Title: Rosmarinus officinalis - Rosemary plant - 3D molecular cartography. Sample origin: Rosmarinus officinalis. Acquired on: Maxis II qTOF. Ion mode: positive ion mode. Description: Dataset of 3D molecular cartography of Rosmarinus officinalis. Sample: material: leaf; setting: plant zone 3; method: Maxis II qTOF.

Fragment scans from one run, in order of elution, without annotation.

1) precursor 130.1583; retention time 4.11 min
strong (>30%): 130.1583
medium (5-30%): 85.0380

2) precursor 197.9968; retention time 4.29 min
strong (>30%): 174.9704 174.9915
medium (5-30%): 156.9659 193.0113

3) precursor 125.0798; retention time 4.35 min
strong (>30%): 97.0265 122.5322

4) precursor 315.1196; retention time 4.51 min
strong (>30%): 159.0327 297.2184

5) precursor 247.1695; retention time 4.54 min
strong (>30%): 124.0871 247.1655
medium (5-30%): 165.1165 223.9593 235.0048

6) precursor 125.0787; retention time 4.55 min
strong (>30%): 125.0819
medium (5-30%): 90.8805 97.0266 122.9839
weak (<5%): 84.0401

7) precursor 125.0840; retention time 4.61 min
strong (>30%): 84.9590

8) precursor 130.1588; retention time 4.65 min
strong (>30%): 130.1580
medium (5-30%): 97.0302 128.0074

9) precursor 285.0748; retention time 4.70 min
strong (>30%): 86.0309 124.9916 230.1842 242.0510 266.9553
medium (5-30%): 213.1188

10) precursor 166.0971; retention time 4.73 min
strong (>30%): 166.0994
medium (5-30%): 124.1065 125.9894 133.8421 143.9931
weak (<5%): 124.0844

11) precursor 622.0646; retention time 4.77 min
strong (>30%): 228.9075 244.9238 245.9423 269.9327 285.9523 353.9521 393.9759 540.0104
medium (5-30%): 197.9508 263.9144 271.9648 287.9492 290.9255 292.9295 332.9436 351.9615 371.9598 413.9497 458.0103 458.6955 465.8892 465.9192 475.9841 490.1096 558.0107 558.9973

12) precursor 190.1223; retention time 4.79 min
strong (>30%): 96.9465 132.9880 134.0677 167.9489 188.0452

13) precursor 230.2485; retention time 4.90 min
strong (>30%): 230.2483
medium (5-30%): 195.3997 196.5128 197.4420
weak (<5%): 196.5909

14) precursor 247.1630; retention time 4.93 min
strong (>30%): 124.0865
medium (5-30%): 149.0849 247.1638

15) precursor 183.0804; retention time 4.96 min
strong (>30%): 141.9639 156.1376 183.0835
medium (5-30%): 97.9678 105.0357 137.1324 155.9712 159.9714

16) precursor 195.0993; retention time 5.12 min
strong (>30%): 167.0703
medium (5-30%): 81.0456 149.0557 167.0275

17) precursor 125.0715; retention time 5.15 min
strong (>30%): 84.0419 107.0605

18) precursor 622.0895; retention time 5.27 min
strong (>30%): 228.9041 245.9325 248.9219 290.9250 329.9608 336.9415 351.9534 396.9573 413.9692 415.9819 455.9908 540.0070 602.0107
medium (5-30%): 356.9650

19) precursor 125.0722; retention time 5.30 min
strong (>30%): 97.0676 120.9814
medium (5-30%): 80.0109

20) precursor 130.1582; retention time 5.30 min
strong (>30%): 130.1616
medium (5-30%): 85.0362
weak (<5%): 87.4677

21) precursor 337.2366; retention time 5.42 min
strong (>30%): 337.2314
medium (5-30%): 337.0729 337.1970 337.2627 337.3248

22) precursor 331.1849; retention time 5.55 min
strong (>30%): 285.1832
medium (5-30%): 149.0557 163.0765 179.1083 181.0825 197.1038 205.1156 215.1083 225.1269 229.0814 229.1237 229.1747 243.1283 254.1143 263.1296 267.1706 295.1617 303.2010 313.1643

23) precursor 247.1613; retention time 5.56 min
strong (>30%): 124.0859 247.1641
medium (5-30%): 123.0411 124.1085 165.1189

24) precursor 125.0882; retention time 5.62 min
strong (>30%): 84.9592 97.0774 97.1009

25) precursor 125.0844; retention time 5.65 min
strong (>30%): 111.0316

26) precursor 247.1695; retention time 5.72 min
strong (>30%): 124.0860 247.1717
medium (5-30%): 117.9958 124.1530 125.0806 166.0529 189.1152

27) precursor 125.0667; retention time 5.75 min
strong (>30%): 79.0553 88.0208

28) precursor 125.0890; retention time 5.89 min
strong (>30%): 125.0850
medium (5-30%): 97.7331 97.9927 102.9742
weak (<5%): 98.6728

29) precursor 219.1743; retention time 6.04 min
strong (>30%): 219.1766
medium (5-30%): 155.0071 159.9993 162.1109 163.1117 195.9614 204.1490 213.9963
weak (<5%): 157.1405

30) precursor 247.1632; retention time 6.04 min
strong (>30%): 124.0882
medium (5-30%): 148.0818 152.9227 247.1611
weak (<5%): 185.0609

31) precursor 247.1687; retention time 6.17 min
strong (>30%): 124.0864 148.0856
medium (5-30%): 206.1478 219.1824

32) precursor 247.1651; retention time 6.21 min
strong (>30%): 124.0896
medium (5-30%): 125.9826 189.1150 206.1363

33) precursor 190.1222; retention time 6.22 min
strong (>30%): 161.9893 187.0783
medium (5-30%): 150.6059

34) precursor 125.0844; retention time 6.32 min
strong (>30%): 87.9388

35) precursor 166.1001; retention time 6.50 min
strong (>30%): 124.0881 166.1001
medium (5-30%): 80.9508 148.0430 149.0849

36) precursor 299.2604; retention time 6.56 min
strong (>30%): 95.0860 97.0677 151.1455 153.1661 161.1277 163.1437 169.1281 221.1833 223.8135 253.2501 263.2297 281.2520
medium (5-30%): 169.0531

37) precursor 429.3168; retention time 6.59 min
strong (>30%): 429.3112
medium (5-30%): 275.8002 344.2053

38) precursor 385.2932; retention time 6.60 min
strong (>30%): 332.7252 349.2879

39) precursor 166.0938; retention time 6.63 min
strong (>30%): 124.0865 166.0967
medium (5-30%): 125.0795 125.9000

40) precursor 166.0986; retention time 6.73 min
strong (>30%): 124.0857 166.0998
medium (5-30%): 123.0874 125.0737
